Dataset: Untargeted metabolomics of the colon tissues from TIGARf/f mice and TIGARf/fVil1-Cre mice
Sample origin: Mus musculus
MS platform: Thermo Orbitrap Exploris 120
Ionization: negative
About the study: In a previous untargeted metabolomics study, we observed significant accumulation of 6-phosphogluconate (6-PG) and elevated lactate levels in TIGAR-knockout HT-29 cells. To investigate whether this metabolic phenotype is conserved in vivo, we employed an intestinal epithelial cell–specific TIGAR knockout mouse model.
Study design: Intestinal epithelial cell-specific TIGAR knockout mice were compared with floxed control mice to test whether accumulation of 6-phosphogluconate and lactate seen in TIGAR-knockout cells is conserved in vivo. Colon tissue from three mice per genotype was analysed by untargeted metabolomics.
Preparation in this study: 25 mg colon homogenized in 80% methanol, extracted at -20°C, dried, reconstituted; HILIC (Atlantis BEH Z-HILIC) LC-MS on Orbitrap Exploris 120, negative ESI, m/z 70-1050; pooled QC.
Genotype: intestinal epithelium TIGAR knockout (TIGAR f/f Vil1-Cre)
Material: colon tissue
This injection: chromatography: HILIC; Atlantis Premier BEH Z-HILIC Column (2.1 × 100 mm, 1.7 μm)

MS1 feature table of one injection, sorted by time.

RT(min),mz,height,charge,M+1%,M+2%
0.43,235.1703,8.1e5,-,-,-
0.43,535.3638,7.6e5,-,-,-
0.43,413.2668,7.2e5,-,-,-
0.43,435.2878,7.0e5,-,-,-
0.43,305.2123,6.4e5,-,-,-
0.43,366.2257,5.3e5,-,-,-
0.43,138.0197,2.7e6,-,-,-
0.43,112.0517,2.5e6,-,-,-
0.43,146.9660,1.7e6,-,-,-
0.43,708.4458,7.5e5,-,-,-
0.43,277.1809,5.9e5,-,-,-
0.43,818.5903,5.6e5,-,-,-
0.43,285.2435,1.9e6,-,-,-
0.43,244.1013,1.1e6,-,-,-
0.43,475.2890,6.4e5,-,-,-
0.44,255.1966,1.4e6,-,-,-
0.44,233.1547,7.2e5,-,-,-
0.44,94.0047,7.1e5,-,-,-
0.44,135.1179,6.2e5,-,-,-
0.44,393.0644,5.6e5,-,-,-
0.44,814.5606,5.1e5,-,-,-
0.44,197.1547,3.6e6,1,15,-
0.44,281.2123,3.0e6,1,20,-
0.44,267.1966,2.3e6,-,-,-
0.44,261.1861,1.2e6,-,-,-
0.44,361.1991,8.3e5,-,-,-
0.44,253.1810,7.7e5,-,-,-
0.44,262.1482,6.0e5,-,-,-
0.44,313.1811,5.8e5,-,-,-
0.44,447.3476,4.9e5,-,-,-
0.44,409.2590,4.6e5,-,-,-
0.44,289.1591,4.4e5,-,-,-
0.44,250.1529,4.3e5,-,-,-
0.45,179.1077,1.1e6,-,-,-
0.45,257.2122,1.1e6,1,27,-
0.45,608.3571,5.6e5,-,-,-
0.45,291.1967,4.9e5,-,-,-
0.45,709.4489,3.5e5,-,-,-
0.45,249.1495,1.4e6,-,-,-
0.45,105.9895,8.8e5,-,-,-
